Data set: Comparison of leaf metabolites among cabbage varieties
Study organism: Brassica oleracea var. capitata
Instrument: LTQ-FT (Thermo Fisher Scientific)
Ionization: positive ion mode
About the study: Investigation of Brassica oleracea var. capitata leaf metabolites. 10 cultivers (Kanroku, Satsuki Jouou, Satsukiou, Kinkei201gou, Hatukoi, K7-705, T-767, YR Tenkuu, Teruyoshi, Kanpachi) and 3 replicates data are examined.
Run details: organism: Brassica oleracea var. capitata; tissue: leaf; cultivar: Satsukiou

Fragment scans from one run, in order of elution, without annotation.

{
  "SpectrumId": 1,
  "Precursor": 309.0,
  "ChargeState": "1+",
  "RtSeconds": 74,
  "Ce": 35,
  "peak_mz": [202.0,203.1,209.1,244.1,245.1,246.1,266.0,267.0,280.0,281.0],
  "height": [32,22,15,71,93,14,31,33,75,100]
}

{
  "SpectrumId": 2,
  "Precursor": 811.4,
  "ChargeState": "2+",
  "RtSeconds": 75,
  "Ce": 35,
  "peak_mz": [666.1,680.1,722.6,736.6,737.5,787.9,788.6,793.6,1164.5,1165.5],
  "height": [14,48,13,100,19,9,13,8,14,12]
}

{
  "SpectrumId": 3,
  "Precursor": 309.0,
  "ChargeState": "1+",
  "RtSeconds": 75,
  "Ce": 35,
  "peak_mz": [202.0,203.1,209.1,244.1,245.1,246.1,266.0,267.0,280.0,281.1],
  "height": [18,22,13,32,100,12,18,34,32,98]
}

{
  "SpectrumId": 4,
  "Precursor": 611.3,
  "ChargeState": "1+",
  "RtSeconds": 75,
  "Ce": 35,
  "peak_mz": [195.1,366.3,397.3,398.3,399.3,437.2,448.3,449.3,450.3,578.2],
  "height": [17,12,43,95,20,14,40,100,20,33]
}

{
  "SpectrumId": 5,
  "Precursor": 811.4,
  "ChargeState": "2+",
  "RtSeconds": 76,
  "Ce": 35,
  "peak_mz": [666.2,679.8,680.5,723.0,736.7,737.4,788.3,794.0,1164.6,1165.6],
  "height": [16,19,49,13,100,32,18,9,16,15]
}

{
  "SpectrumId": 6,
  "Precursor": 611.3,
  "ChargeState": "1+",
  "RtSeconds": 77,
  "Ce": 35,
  "peak_mz": [195.1,366.2,397.2,398.3,399.4,437.2,448.2,449.2,450.2,578.3],
  "height": [13,12,40,87,19,12,41,100,23,23]
}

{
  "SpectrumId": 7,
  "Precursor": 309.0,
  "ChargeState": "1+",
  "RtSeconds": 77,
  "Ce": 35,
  "peak_mz": [202.0,203.0,209.1,244.1,245.1,246.1,266.0,267.0,280.0,281.0],
  "height": [20,20,15,36,85,14,25,40,49,100]
}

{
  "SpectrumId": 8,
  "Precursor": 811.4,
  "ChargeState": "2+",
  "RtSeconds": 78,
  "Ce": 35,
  "peak_mz": [666.5,680.1,680.9,722.7,736.6,737.5,788.2,1065.5,1164.6,1165.6],
  "height": [8,43,7,12,100,19,18,7,15,10]
}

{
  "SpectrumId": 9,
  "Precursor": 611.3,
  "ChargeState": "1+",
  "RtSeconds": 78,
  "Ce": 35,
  "peak_mz": [195.2,366.3,397.2,398.2,399.2,437.2,448.2,449.2,450.3,578.2],
  "height": [12,13,37,78,23,14,43,100,26,30]
}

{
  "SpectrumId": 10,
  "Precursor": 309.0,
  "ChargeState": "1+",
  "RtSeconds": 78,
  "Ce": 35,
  "peak_mz": [202.1,203.1,209.1,244.1,245.1,246.2,266.0,267.0,280.0,281.0],
  "height": [17,23,12,28,94,15,15,25,36,100]
}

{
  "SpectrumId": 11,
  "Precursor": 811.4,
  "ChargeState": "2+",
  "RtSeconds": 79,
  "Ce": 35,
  "peak_mz": [666.5,680.1,681.0,722.7,736.6,737.4,788.5,793.5,1164.5,1165.5],
  "height": [9,46,9,11,100,21,14,10,15,13]
}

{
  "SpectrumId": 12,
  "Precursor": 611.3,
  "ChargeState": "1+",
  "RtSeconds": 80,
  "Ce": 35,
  "peak_mz": [195.1,366.2,397.3,398.2,399.3,437.2,448.2,449.3,450.3,578.3],
  "height": [12,12,42,95,18,13,40,100,25,28]
}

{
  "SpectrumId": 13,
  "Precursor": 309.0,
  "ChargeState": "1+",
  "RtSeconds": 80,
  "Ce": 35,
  "peak_mz": [202.0,203.1,209.1,244.0,245.1,246.1,265.9,266.9,280.1,281.1],
  "height": [19,24,12,36,90,13,23,41,44,100]
}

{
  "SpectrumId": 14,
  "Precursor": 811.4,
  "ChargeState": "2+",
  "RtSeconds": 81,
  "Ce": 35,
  "peak_mz": [666.1,679.8,680.5,722.6,736.3,737.1,788.2,793.5,1164.5,1165.6],
  "height": [13,24,50,10,55,100,21,14,18,16]
}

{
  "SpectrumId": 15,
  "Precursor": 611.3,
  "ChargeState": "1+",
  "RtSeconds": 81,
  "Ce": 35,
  "peak_mz": [195.1,366.3,397.2,398.3,399.3,437.2,448.2,449.2,450.2,578.2],
  "height": [13,11,38,87,14,14,41,100,20,30]
}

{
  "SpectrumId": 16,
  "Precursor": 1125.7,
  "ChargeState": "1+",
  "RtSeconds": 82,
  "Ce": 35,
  "peak_mz": [995.6,996.8,1038.6,1039.6,1066.6,1067.7,1096.7,1097.7,1106.6,1107.6],
  "height": [6,5,3,3,100,98,3,4,19,27]
}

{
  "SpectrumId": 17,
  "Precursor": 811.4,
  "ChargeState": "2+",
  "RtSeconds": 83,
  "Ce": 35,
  "peak_mz": [666.2,680.1,681.0,722.6,736.6,737.4,788.1,793.3,1164.6,1165.6],
  "height": [12,47,8,12,100,11,17,6,13,10]
}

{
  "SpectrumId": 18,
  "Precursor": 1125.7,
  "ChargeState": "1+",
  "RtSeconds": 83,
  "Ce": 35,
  "peak_mz": [995.7,996.7,1039.7,1066.1,1066.8,1067.7,1096.7,1097.8,1106.7,1107.7],
  "height": [7,6,4,19,79,100,3,3,19,26]
}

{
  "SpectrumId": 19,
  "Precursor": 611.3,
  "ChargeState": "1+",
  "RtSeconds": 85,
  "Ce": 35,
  "peak_mz": [366.3,397.2,398.3,399.3,437.2,448.2,449.2,450.2,578.2,579.3],
  "height": [12,44,97,27,11,42,100,34,30,15]
}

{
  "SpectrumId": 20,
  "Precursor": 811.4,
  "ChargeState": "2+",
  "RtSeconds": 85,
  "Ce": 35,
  "peak_mz": [666.6,679.8,680.5,722.7,736.7,737.5,788.2,793.6,1164.6,1165.6],
  "height": [9,21,34,12,100,16,21,8,14,12]
}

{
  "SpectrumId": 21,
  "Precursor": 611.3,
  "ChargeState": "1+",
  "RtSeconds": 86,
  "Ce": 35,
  "peak_mz": [195.1,366.3,397.3,398.2,399.2,437.2,448.3,449.2,450.2,578.3],
  "height": [16,13,46,100,19,15,47,99,21,33]
}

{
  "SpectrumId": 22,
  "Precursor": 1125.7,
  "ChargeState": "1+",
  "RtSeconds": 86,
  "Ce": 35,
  "peak_mz": [995.7,996.7,1038.8,1039.8,1066.6,1067.7,1096.6,1097.6,1106.6,1107.7],
  "height": [7,4,3,3,100,66,3,2,23,18]
}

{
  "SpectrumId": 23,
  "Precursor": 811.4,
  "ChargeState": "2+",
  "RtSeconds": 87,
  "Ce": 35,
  "peak_mz": [665.8,666.6,680.1,681.0,722.7,736.6,737.4,788.6,1164.6,1165.6],
  "height": [8,8,45,8,14,100,16,13,13,10]
}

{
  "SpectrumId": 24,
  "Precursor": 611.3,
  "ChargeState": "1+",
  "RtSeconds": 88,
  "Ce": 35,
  "peak_mz": [195.1,397.3,398.3,399.3,437.2,448.3,449.2,450.3,578.3,579.3],
  "height": [14,37,81,26,14,41,100,36,26,12]
}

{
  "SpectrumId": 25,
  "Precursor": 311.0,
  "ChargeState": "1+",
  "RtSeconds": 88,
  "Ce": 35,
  "peak_mz": [204.0,205.0,244.0,245.1,246.1,247.1,267.9,269.0,282.0,283.0],
  "height": [20,14,28,39,58,64,31,32,97,100]
}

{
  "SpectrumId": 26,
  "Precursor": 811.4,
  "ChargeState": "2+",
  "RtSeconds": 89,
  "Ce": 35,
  "peak_mz": [666.2,680.1,722.7,736.6,737.5,788.2,793.2,1065.5,1164.5,1165.6],
  "height": [13,50,13,100,12,19,8,7,16,10]
}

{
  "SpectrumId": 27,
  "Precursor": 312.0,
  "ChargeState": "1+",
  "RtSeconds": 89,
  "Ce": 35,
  "peak_mz": [204.0,206.1,211.1,245.3,246.1,247.2,248.1,269.9,283.0,283.9],
  "height": [20,8,7,7,58,20,28,57,13,100]
}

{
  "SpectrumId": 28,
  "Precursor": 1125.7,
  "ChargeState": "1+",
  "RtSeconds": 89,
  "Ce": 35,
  "peak_mz": [995.6,996.6,1038.6,1066.0,1066.7,1067.7,1096.6,1097.7,1106.6,1107.6],
  "height": [8,6,4,20,96,100,5,3,24,29]
}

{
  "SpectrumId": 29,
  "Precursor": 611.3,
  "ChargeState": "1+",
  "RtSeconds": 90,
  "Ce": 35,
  "peak_mz": [195.1,366.3,397.3,398.3,399.3,437.2,448.3,449.3,450.3,578.3],
  "height": [14,9,38,86,14,11,41,100,13,24]
}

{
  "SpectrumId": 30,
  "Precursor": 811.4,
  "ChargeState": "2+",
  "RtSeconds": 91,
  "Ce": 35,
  "peak_mz": [666.5,680.1,736.6,737.4,788.2,793.1,1065.5,1164.6,1165.6,1221.6],
  "height": [7,47,100,16,18,7,7,16,9,6]
}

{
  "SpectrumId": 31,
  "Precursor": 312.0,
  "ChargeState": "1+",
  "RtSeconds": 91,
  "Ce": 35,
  "peak_mz": [204.0,206.1,210.2,211.2,246.0,247.1,248.1,269.9,283.2,284.1],
  "height": [19,9,6,8,57,18,31,54,18,100]
}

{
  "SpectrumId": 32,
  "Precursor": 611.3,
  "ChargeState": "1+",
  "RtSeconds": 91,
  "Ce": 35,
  "peak_mz": [195.1,366.3,397.2,398.2,399.2,437.3,448.2,449.2,450.3,578.3],
  "height": [14,11,42,85,24,15,44,100,28,27]
}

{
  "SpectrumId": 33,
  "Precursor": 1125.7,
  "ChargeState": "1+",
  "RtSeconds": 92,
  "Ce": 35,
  "peak_mz": [864.5,995.7,996.7,1038.7,1066.6,1067.6,1096.7,1097.7,1106.7,1107.8],
  "height": [2,6,5,3,100,68,3,2,22,17]
}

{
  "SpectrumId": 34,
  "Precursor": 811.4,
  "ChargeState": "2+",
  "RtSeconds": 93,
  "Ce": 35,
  "peak_mz": [666.5,679.9,680.6,723.2,736.7,737.5,788.6,1164.6,1165.6,1222.6],
  "height": [12,26,35,15,100,24,15,15,19,7]
}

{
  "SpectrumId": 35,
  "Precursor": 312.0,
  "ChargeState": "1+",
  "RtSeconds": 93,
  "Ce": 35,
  "peak_mz": [177.1,204.1,206.0,210.1,246.0,247.0,248.0,269.9,283.2,284.1],
  "height": [6,21,10,6,62,18,33,59,19,100]
}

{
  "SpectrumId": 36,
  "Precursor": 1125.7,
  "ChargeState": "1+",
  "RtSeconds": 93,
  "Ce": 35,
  "peak_mz": [995.6,996.6,1038.6,1065.9,1066.7,1067.6,1096.7,1097.7,1106.6,1107.8],
  "height": [7,5,4,13,100,84,4,3,24,20]
}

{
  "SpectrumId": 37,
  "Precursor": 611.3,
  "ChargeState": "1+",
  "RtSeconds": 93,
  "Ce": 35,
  "peak_mz": [195.2,366.2,397.3,398.2,399.3,448.2,449.2,450.2,578.2,579.2],
  "height": [12,13,43,95,33,34,100,49,30,12]
}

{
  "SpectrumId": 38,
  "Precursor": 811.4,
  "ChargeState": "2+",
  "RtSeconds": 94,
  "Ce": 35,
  "peak_mz": [666.5,679.8,680.4,681.0,722.7,736.7,737.6,788.7,1164.5,1165.5],
  "height": [10,18,36,10,16,100,27,17,15,14]
}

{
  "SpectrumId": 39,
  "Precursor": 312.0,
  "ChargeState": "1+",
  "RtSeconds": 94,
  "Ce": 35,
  "peak_mz": [204.0,206.1,211.2,245.3,246.0,247.1,248.1,270.0,283.1,284.0],
  "height": [20,12,7,6,55,15,28,55,12,100]
}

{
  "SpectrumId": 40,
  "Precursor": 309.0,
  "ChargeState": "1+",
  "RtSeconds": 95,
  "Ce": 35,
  "peak_mz": [202.0,203.0,210.2,244.1,245.0,246.1,265.9,266.9,280.0,281.0],
  "height": [17,22,10,33,87,12,19,41,35,100]
}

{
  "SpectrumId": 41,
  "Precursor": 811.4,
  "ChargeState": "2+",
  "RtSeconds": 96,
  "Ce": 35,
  "peak_mz": [666.1,680.1,681.0,722.7,736.6,737.4,788.2,793.6,1164.6,1165.6],
  "height": [12,48,7,13,100,15,17,9,17,10]
}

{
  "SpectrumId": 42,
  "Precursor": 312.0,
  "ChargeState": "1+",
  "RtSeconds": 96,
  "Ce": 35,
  "peak_mz": [177.1,204.1,206.1,245.3,246.1,247.1,248.0,270.1,283.2,284.0],
  "height": [7,20,8,7,60,21,32,54,18,100]
}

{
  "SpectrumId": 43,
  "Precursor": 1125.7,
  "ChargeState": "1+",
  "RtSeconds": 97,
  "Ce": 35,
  "peak_mz": [864.6,995.7,996.6,1038.7,1066.6,1067.6,1096.6,1097.8,1106.7,1107.7],
  "height": [2,7,4,4,100,58,3,2,22,15]
}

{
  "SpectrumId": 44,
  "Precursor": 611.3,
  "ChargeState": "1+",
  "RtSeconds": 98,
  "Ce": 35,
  "peak_mz": [195.1,397.2,398.3,399.4,437.2,448.2,449.2,450.2,578.2,579.3],
  "height": [12,41,86,19,13,43,100,31,28,12]
}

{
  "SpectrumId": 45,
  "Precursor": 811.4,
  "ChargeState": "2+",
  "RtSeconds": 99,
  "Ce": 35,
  "peak_mz": [666.5,680.1,681.1,722.5,736.7,737.5,788.2,1164.6,1165.7,1221.6],
  "height": [9,45,10,8,100,16,16,15,14,7]
}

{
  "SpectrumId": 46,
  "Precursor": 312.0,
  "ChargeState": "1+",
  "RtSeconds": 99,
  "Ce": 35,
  "peak_mz": [204.0,206.0,210.1,211.1,246.1,247.1,248.0,269.9,283.3,284.0],
  "height": [20,10,7,7,64,17,35,62,21,100]
}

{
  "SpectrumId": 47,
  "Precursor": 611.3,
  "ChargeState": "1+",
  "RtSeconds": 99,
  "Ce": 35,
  "peak_mz": [195.1,366.2,397.3,398.2,399.2,437.2,448.2,449.2,450.3,578.3],
  "height": [12,13,36,86,20,12,38,100,28,21]
}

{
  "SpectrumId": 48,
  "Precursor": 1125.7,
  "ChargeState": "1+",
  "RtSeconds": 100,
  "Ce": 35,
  "peak_mz": [995.0,995.7,996.7,1038.6,1066.6,1067.6,1096.6,1097.6,1106.7,1107.7],
  "height": [2,7,4,4,100,61,4,3,24,17]
}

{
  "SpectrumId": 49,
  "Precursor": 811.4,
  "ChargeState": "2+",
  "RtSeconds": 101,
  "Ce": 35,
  "peak_mz": [666.1,680.1,680.9,722.7,736.7,737.5,788.2,1065.4,1164.6,1165.5],
  "height": [13,51,11,14,100,22,16,7,13,12]
}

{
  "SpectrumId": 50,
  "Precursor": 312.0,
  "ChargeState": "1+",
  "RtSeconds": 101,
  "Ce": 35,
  "peak_mz": [177.1,204.0,206.1,210.1,246.1,247.1,248.1,270.0,283.2,284.1],
  "height": [5,24,12,7,66,18,32,60,19,100]
}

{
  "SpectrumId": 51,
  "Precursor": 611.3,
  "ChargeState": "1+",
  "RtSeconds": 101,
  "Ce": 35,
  "peak_mz": [195.1,366.3,397.3,398.3,399.3,437.2,448.2,449.2,450.2,578.3],
  "height": [13,12,41,91,13,13,43,100,15,30]
}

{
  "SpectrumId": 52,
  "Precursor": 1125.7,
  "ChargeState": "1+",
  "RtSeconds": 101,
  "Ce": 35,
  "peak_mz": [995.6,996.6,1039.7,1066.0,1066.7,1067.7,1096.7,1097.7,1106.7,1107.7],
  "height": [9,6,3,20,100,96,3,4,27,25]
}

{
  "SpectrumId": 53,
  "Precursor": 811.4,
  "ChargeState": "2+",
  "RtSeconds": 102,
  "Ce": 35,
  "peak_mz": [666.0,680.1,681.0,722.7,736.3,737.1,788.2,793.2,1164.6,1165.6],
  "height": [21,71,15,19,84,100,27,11,26,19]
}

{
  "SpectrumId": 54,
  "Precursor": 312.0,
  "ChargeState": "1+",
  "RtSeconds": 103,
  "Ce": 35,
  "peak_mz": [203.9,206.0,210.0,245.2,246.1,247.2,248.1,270.0,283.1,284.0],
  "height": [20,9,6,6,54,17,31,54,14,100]
}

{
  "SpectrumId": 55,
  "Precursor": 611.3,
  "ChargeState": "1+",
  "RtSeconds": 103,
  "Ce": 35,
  "peak_mz": [195.2,397.3,398.3,399.3,437.2,448.2,449.2,450.2,578.2,579.3],
  "height": [12,36,78,43,14,42,100,54,20,18]
}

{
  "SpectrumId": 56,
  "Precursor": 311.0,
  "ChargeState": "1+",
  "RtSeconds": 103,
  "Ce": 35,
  "peak_mz": [204.0,205.0,244.1,245.1,246.1,247.1,268.0,269.0,282.0,283.0],
  "height": [17,16,17,30,35,66,21,30,60,100]
}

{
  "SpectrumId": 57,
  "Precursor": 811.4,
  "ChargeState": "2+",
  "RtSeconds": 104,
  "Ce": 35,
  "peak_mz": [666.1,680.1,680.9,722.8,736.6,737.5,788.6,1164.6,1165.6,1221.6],
  "height": [12,43,11,10,100,24,14,12,14,7]
}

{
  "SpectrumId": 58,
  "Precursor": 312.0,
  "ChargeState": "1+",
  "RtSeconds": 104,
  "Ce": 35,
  "peak_mz": [204.0,206.0,211.1,246.0,247.1,248.1,269.1,269.9,283.2,284.0],
  "height": [16,9,5,59,16,31,7,54,18,100]
}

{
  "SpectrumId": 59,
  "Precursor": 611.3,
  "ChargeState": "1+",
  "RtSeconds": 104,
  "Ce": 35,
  "peak_mz": [195.1,397.3,398.2,399.2,437.2,448.2,449.2,450.2,578.4,579.4],
  "height": [13,39,86,24,10,40,100,28,20,11]
}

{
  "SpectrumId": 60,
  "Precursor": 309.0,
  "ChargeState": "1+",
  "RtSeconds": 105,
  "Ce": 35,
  "peak_mz": [202.1,203.0,209.2,244.1,245.1,246.0,265.9,267.0,280.0,281.0],
  "height": [20,22,11,31,95,10,22,37,38,100]
}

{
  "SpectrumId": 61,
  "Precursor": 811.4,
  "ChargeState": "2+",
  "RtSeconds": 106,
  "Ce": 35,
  "peak_mz": [666.1,679.8,680.5,722.7,736.3,737.0,788.2,793.6,1164.6,1165.5],
  "height": [19,24,48,17,60,100,21,9,19,17]
}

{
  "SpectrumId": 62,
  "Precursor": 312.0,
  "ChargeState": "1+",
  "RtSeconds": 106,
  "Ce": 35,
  "peak_mz": [204.0,206.0,211.2,245.2,246.1,247.1,248.1,269.9,283.2,284.0],
  "height": [20,8,7,6,60,15,36,62,13,100]
}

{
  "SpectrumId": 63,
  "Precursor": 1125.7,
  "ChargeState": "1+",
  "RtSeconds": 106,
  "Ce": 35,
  "peak_mz": [995.7,996.6,1038.6,1066.1,1066.7,1067.6,1096.8,1097.8,1106.7,1107.7],
  "height": [7,5,4,17,100,65,4,2,28,16]
}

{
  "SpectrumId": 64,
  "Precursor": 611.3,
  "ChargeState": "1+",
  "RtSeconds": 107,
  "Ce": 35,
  "peak_mz": [195.1,397.2,398.3,399.3,437.2,448.3,449.3,450.3,578.3,579.3],
  "height": [13,40,84,22,12,41,100,26,26,11]
}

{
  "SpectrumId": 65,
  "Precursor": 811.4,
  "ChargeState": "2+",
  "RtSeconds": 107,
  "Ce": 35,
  "peak_mz": [666.1,679.9,680.6,722.6,736.6,737.5,788.2,793.7,1164.5,1165.6],
  "height": [10,23,29,12,100,13,17,7,11,10]
}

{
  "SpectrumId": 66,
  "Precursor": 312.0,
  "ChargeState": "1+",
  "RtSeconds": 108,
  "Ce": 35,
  "peak_mz": [204.0,206.0,210.1,211.2,246.0,247.1,248.1,270.0,283.2,284.0],
  "height": [22,9,6,7,64,13,30,52,11,100]
}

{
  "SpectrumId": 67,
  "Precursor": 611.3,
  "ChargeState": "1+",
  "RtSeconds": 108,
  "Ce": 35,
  "peak_mz": [195.1,366.2,397.3,398.3,399.3,437.2,448.2,449.2,450.2,578.3],
  "height": [13,10,45,85,22,14,41,100,23,28]
}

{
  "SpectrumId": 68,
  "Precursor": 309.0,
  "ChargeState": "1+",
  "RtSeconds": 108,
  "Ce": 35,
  "peak_mz": [202.0,203.1,209.1,244.1,245.1,246.1,266.0,267.0,280.0,281.0],
  "height": [12,21,8,17,92,13,19,40,19,100]
}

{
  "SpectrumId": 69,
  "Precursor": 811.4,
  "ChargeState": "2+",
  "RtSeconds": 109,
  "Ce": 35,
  "peak_mz": [666.1,680.2,680.8,722.8,736.3,737.0,788.3,1164.5,1165.6,1222.6],
  "height": [10,44,20,12,20,100,23,11,17,9]
}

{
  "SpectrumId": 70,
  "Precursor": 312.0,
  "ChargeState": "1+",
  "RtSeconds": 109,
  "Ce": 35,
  "peak_mz": [204.0,206.0,210.2,211.2,246.1,247.1,248.0,269.9,283.2,284.0],
  "height": [21,10,7,7,59,15,30,55,15,100]
}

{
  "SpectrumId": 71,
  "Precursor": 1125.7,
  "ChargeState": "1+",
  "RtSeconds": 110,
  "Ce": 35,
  "peak_mz": [995.6,996.6,1038.7,1066.0,1066.7,1067.7,1096.7,1097.8,1106.7,1107.7],
  "height": [8,4,4,16,100,82,4,4,25,21]
}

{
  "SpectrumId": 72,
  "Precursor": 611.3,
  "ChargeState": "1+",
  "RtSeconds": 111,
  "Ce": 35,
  "peak_mz": [195.1,366.3,397.3,398.3,399.4,437.2,448.2,449.3,450.3,578.4],
  "height": [13,11,41,90,14,11,41,100,15,28]
}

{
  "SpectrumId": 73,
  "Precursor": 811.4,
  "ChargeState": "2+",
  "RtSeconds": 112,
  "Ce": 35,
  "peak_mz": [666.2,679.7,680.4,722.9,736.7,737.5,788.4,1164.5,1165.6,1222.6],
  "height": [14,13,51,20,100,33,26,11,17,10]
}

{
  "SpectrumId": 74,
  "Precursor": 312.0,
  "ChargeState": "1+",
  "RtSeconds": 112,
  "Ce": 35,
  "peak_mz": [204.1,206.1,245.2,246.1,247.1,248.1,269.1,270.0,283.2,284.0],
  "height": [20,10,7,56,16,32,6,52,21,100]
}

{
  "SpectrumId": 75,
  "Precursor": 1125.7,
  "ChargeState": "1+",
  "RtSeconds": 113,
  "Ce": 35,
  "peak_mz": [995.7,996.6,1038.8,1039.6,1066.6,1067.7,1096.6,1097.7,1106.6,1107.7],
  "height": [7,6,3,3,100,91,4,4,21,23]
}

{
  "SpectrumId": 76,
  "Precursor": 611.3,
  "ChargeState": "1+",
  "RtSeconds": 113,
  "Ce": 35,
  "peak_mz": [195.1,366.2,397.3,398.3,399.4,437.2,448.2,449.2,450.2,578.3],
  "height": [14,12,41,95,21,16,42,100,28,31]
}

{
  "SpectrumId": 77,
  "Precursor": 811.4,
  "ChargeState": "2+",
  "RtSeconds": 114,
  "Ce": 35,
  "peak_mz": [666.1,679.9,680.5,722.7,736.6,737.5,788.2,793.3,1164.6,1165.6],
  "height": [14,25,29,12,100,14,17,9,16,10]
}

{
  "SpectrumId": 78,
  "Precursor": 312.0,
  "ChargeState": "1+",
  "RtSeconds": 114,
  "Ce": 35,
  "peak_mz": [177.1,204.0,205.9,245.4,246.1,247.1,248.1,270.0,283.2,284.0],
  "height": [6,22,9,8,57,14,35,47,17,100]
}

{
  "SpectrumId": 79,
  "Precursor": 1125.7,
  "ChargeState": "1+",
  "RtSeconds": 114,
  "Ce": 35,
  "peak_mz": [995.5,996.6,1038.8,1039.7,1066.1,1066.7,1067.7,1097.7,1106.6,1107.7],
  "height": [9,7,3,3,18,95,100,4,25,25]
}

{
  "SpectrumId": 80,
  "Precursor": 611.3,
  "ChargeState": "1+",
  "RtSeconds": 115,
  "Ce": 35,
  "peak_mz": [195.1,366.3,397.3,398.3,399.3,437.2,448.2,449.2,450.3,578.3],
  "height": [14,11,48,86,15,12,44,100,17,31]
}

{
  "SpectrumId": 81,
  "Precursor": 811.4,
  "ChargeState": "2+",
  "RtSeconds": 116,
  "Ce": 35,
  "peak_mz": [666.5,680.1,681.0,722.6,736.6,737.4,788.2,793.2,1164.5,1165.6],
  "height": [9,47,9,11,100,15,20,8,14,9]
}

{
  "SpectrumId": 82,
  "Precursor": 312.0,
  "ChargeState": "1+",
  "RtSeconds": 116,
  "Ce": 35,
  "peak_mz": [177.0,204.0,206.1,211.1,246.1,247.1,248.1,270.0,283.2,284.0],
  "height": [6,24,10,7,66,12,30,60,9,100]
}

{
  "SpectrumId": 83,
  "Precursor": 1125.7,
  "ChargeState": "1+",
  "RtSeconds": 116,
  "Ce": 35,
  "peak_mz": [995.7,996.7,1038.6,1039.7,1066.6,1067.6,1096.6,1097.7,1106.6,1107.7],
  "height": [6,4,3,2,100,60,4,2,22,16]
}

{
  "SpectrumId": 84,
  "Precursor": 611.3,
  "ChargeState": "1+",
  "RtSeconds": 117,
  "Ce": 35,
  "peak_mz": [195.2,366.2,397.3,398.3,399.3,437.2,448.3,449.3,450.2,578.3],
  "height": [13,12,43,94,14,12,44,100,14,30]
}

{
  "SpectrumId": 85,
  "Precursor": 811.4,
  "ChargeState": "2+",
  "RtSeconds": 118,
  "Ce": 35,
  "peak_mz": [666.0,679.8,680.6,722.9,736.3,737.0,788.2,788.9,1164.5,1165.5],
  "height": [11,33,49,17,56,100,21,10,21,18]
}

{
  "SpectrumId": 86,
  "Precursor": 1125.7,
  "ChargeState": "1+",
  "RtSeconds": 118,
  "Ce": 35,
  "peak_mz": [995.6,996.7,1039.5,1065.9,1066.6,1067.7,1096.5,1097.7,1106.7,1107.7],
  "height": [5,6,4,6,60,100,2,4,14,30]
}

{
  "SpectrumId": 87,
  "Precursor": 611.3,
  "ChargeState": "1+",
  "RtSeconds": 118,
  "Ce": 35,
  "peak_mz": [195.1,366.3,397.3,398.3,399.3,437.2,448.2,449.2,450.2,578.2],
  "height": [14,12,43,97,14,14,46,100,20,32]
}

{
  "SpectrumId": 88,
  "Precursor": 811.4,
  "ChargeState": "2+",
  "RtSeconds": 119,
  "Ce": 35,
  "peak_mz": [666.1,680.1,722.7,736.6,737.5,788.0,788.7,1065.5,1164.6,1165.6],
  "height": [11,48,12,100,11,13,10,8,17,10]
}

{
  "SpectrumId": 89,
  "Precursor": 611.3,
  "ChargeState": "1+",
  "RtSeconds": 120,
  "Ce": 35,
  "peak_mz": [195.1,366.2,397.3,398.3,399.4,437.2,448.2,449.3,450.3,578.3],
  "height": [14,14,40,90,17,13,35,100,20,25]
}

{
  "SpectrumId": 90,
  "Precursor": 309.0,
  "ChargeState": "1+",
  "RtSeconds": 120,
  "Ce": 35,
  "peak_mz": [202.0,203.0,209.1,244.0,245.1,246.1,266.0,266.9,280.1,281.1],
  "height": [25,21,13,59,98,14,33,37,66,100]
}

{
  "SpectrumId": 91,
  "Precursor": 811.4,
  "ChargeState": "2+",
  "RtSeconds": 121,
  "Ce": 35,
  "peak_mz": [666.2,680.2,681.0,722.7,736.7,737.6,788.3,1164.6,1165.5,1222.6],
  "height": [9,49,8,14,100,20,13,9,16,8]
}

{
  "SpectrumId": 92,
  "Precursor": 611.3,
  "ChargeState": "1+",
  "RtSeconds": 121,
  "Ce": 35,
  "peak_mz": [195.1,366.2,397.3,398.3,399.4,437.2,448.2,449.2,450.2,578.2],
  "height": [14,12,43,91,16,12,44,100,19,31]
}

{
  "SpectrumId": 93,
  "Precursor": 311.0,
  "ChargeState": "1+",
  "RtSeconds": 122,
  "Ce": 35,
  "peak_mz": [204.1,205.0,244.1,245.1,246.1,247.1,268.0,269.0,282.1,283.0],
  "height": [19,16,13,32,40,66,23,36,57,100]
}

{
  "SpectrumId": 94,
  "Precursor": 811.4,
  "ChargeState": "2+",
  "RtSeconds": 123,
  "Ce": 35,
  "peak_mz": [666.2,680.1,680.9,722.7,736.3,737.0,788.2,793.4,1164.6,1165.6],
  "height": [16,54,11,14,59,100,20,13,19,15]
}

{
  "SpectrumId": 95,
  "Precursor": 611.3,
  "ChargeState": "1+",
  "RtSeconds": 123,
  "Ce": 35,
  "peak_mz": [195.1,369.3,397.3,398.3,399.3,437.2,448.3,449.2,450.2,578.3],
  "height": [13,10,41,82,17,13,38,100,25,25]
}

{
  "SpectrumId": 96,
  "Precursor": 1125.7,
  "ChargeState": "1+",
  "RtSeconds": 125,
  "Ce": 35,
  "peak_mz": [995.7,996.7,1038.8,1039.6,1066.6,1067.6,1096.6,1097.7,1106.6,1107.7],
  "height": [6,5,3,2,100,69,3,2,23,16]
}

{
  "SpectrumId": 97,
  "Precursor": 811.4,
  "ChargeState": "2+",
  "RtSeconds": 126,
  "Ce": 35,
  "peak_mz": [666.1,679.8,680.5,722.7,736.3,737.0,788.2,793.4,1164.6,1165.6],
  "height": [17,20,42,12,35,100,18,10,15,17]
}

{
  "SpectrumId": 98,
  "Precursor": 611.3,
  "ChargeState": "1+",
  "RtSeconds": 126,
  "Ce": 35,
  "peak_mz": [195.1,366.3,397.3,398.3,399.2,437.3,448.3,449.2,450.2,578.3],
  "height": [11,10,40,86,17,12,42,100,22,29]
}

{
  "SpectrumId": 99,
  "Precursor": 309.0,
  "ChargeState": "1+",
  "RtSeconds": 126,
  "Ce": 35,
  "peak_mz": [202.0,203.1,209.0,244.1,245.1,246.2,266.0,267.0,280.0,281.0],
  "height": [28,21,12,53,86,12,28,35,65,100]
}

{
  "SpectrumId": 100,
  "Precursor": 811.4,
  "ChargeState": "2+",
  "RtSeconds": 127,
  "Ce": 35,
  "peak_mz": [666.6,680.1,681.0,722.7,736.6,737.5,787.9,788.6,1164.6,1165.6],
  "height": [8,54,8,13,100,18,8,15,16,10]
}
